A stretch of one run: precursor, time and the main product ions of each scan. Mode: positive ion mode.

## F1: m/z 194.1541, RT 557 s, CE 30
* [194.1542]=100
* [135.0440]=3
* [129.0729]=1
* [104.0708]=3
* [98.0600]=1

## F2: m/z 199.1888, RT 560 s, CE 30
* [199.1889]=100
* [100.0756]=1
* [74.0966]=1

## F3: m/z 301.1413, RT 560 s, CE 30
* [301.1428]=100
* [106.0651]=1

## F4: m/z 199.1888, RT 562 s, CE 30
* [199.1889]=100
* [82.9449]=1
* [80.9481]=1
* [74.0967]=1

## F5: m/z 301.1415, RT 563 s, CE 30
* [301.1420]=100

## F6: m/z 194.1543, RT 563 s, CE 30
* [194.1542]=100
* [135.0445]=2
* [129.0730]=1
* [104.0708]=3
* [98.0603]=1

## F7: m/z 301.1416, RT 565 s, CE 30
* [301.1421]=100
* [218.0954]=1

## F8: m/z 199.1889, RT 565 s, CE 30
* [199.1889]=100
* [82.9450]=1
* [80.9479]=2
* [74.0966]=2

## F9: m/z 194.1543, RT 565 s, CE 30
* [194.1542]=100
* [135.0444]=2
* [129.0733]=1
* [104.0708]=2
* [98.0600]=1

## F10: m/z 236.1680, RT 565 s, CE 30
* [236.1682]=45
* [219.0476]=36
* [171.1203]=20
* [143.0891]=2
* [141.0007]=8
* [135.0840]=8
* [133.1046]=13
* [105.0734]=2
* [104.0708]=100

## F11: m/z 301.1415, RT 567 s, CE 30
* [301.1419]=100

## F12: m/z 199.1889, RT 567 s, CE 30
* [199.1890]=100
* [100.0758]=1
* [82.9448]=1
* [80.9481]=2
* [74.0965]=1

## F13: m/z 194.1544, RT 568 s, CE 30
* [194.1541]=100
* [135.0442]=3
* [129.0730]=1
* [104.0708]=3
* [98.0601]=1

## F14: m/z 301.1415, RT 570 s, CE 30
* [301.1420]=100
* [219.1958]=1

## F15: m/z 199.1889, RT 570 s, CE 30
* [199.1889]=100
* [100.0759]=1
* [82.9451]=1
* [80.9480]=1
* [74.0965]=2

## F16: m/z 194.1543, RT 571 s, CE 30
* [194.1541]=100
* [135.0440]=3
* [129.0730]=1
* [104.0707]=3
* [98.0601]=1

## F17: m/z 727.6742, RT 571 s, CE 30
* [727.6738]=100
* [181.9257]=1
* [181.9093]=1
* [80.8550]=1
* [80.8490]=3

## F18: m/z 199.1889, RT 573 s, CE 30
* [199.1889]=100
* [80.9479]=1
* [74.0965]=1

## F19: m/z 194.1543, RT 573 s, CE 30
* [194.1542]=100
* [135.0440]=2
* [129.0731]=1
* [104.0707]=3
* [98.0601]=2

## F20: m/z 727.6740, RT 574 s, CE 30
* [727.6736]=100
* [304.2154]=1
* [181.9277]=1
* [181.9088]=1

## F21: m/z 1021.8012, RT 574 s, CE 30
* [1021.7991]=100
* [771.6058]=6
* [273.1831]=2
* [255.4358]=1
* [113.5384]=1
* [113.5282]=4

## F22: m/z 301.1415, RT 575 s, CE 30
* [301.1421]=100

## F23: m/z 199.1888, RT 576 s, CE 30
* [199.1889]=100
* [100.0759]=1
* [82.9451]=1
* [80.9479]=2
* [74.0965]=2

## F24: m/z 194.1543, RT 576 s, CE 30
* [194.1542]=100
* [135.0441]=2
* [129.0730]=1
* [104.0708]=2
* [98.0599]=1

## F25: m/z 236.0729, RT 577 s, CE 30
* [236.0715]=6
* [219.2030]=2
* [219.1820]=2
* [219.0479]=38
* [171.1203]=22
* [143.0887]=2
* [141.0001]=12
* [135.0838]=8
* [133.1047]=13
* [104.0708]=100

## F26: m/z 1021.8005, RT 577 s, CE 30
* [1021.7993]=100
* [771.6038]=8
* [273.1836]=2
* [81.0700]=1

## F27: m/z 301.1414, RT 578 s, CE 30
* [301.1421]=100
* [216.9467]=1

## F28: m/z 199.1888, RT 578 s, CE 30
* [199.1889]=100
* [82.9449]=1
* [80.9479]=1
* [74.0963]=2

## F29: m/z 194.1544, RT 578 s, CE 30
* [194.1542]=100
* [135.0444]=2
* [129.0734]=1
* [104.0709]=2
* [98.0600]=1

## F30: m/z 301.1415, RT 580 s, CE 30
* [301.1421]=100

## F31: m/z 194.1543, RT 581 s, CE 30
* [194.1542]=100
* [135.0443]=2
* [129.0730]=1
* [104.0707]=3
* [98.0600]=1

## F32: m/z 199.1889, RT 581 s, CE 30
* [199.1890]=100
* [82.9449]=1
* [80.9481]=1
* [74.0966]=1

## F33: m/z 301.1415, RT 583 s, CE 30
* [301.1421]=100

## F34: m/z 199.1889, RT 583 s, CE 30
* [199.1890]=100
* [100.0756]=1
* [80.9480]=1
* [74.0964]=1

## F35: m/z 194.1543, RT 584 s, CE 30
* [194.1542]=100
* [135.0439]=2
* [129.0727]=1
* [104.0707]=2
* [98.0604]=1

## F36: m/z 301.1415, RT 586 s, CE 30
* [301.1419]=100
* [75.2820]=1

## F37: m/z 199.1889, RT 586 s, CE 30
* [199.1889]=100
* [82.9450]=1
* [80.9478]=1
* [74.0967]=1

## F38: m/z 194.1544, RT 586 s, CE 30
* [194.1542]=100
* [135.0442]=3
* [129.0726]=1
* [104.0707]=3
* [98.0601]=1

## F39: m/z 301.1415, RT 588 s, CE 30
* [301.1420]=100
* [218.1034]=1

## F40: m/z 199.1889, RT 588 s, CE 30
* [199.1889]=100
* [100.0758]=1
* [82.9449]=1
* [80.9480]=1
* [74.0966]=1

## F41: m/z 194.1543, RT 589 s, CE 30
* [194.1541]=100
* [135.0439]=2
* [129.0729]=1
* [104.0706]=3
* [98.0601]=1

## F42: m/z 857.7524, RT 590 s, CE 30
* [857.7518]=100
* [219.2004]=1
* [95.3090]=1
* [95.3015]=4

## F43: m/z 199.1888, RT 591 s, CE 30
* [199.1889]=100
* [80.9481]=1
* [74.0964]=1

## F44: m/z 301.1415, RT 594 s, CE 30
* [301.1425]=100
* [106.0651]=1

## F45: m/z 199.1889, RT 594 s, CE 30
* [199.1889]=100
* [100.0757]=1
* [74.0967]=2

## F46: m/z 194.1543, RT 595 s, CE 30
* [194.1542]=100
* [135.0442]=2
* [129.0730]=1
* [104.0708]=3
* [98.0601]=1

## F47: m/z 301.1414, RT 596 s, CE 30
* [301.1425]=100

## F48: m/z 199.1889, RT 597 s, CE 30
* [199.1889]=100
* [74.0965]=2

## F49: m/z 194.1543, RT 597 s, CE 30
* [194.1541]=100
* [135.0442]=2
* [129.0728]=1
* [104.0708]=2
* [98.0604]=1

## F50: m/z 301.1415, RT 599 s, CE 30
* [301.1422]=100
* [301.0609]=1

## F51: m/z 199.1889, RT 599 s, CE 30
* [199.1889]=100
* [80.9480]=1
* [74.0964]=2

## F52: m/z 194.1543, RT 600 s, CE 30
* [194.1542]=100
* [135.0442]=2
* [129.0730]=1
* [104.0707]=2
* [98.0602]=1

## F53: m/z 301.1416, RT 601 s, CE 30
* [301.1420]=100
* [218.0887]=1

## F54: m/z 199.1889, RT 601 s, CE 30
* [199.1889]=100
* [100.0756]=1
* [82.9450]=1
* [80.9480]=1
* [74.0966]=2

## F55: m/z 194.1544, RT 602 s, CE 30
* [194.1542]=100
* [135.0443]=2
* [129.0729]=1
* [104.0708]=2
* [98.0601]=1

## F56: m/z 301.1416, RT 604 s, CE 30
* [301.1423]=100
* [106.0648]=1

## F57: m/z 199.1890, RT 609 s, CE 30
* [199.1890]=100
* [80.9482]=1
* [74.0965]=1

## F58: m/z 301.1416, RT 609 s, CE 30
* [301.1425]=100
* [106.0652]=1

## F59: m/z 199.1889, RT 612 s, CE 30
* [199.1889]=100
* [100.0760]=1
* [83.0854]=1
* [80.9479]=1
* [74.0966]=2

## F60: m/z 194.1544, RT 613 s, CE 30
* [194.1542]=100
* [135.0443]=2
* [129.0726]=1
* [104.0707]=3
* [98.0601]=1

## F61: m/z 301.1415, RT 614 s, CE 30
* [301.1421]=100

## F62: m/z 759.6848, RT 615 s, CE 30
* [759.6845]=100
* [397.3683]=1
* [337.2086]=1
* [189.9116]=1
* [184.0739]=1

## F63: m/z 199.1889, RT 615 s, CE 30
* [199.1890]=100
* [100.0760]=1
* [83.0858]=1
* [80.9480]=1
* [74.0965]=2

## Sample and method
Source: Arabidopsis thaliana
Instrument: Thermo Q Exactive HF hybrid Orbitrap
Sample: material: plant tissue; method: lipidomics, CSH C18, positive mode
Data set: Arabidopsis Nit1 knockout metabolomics
Repository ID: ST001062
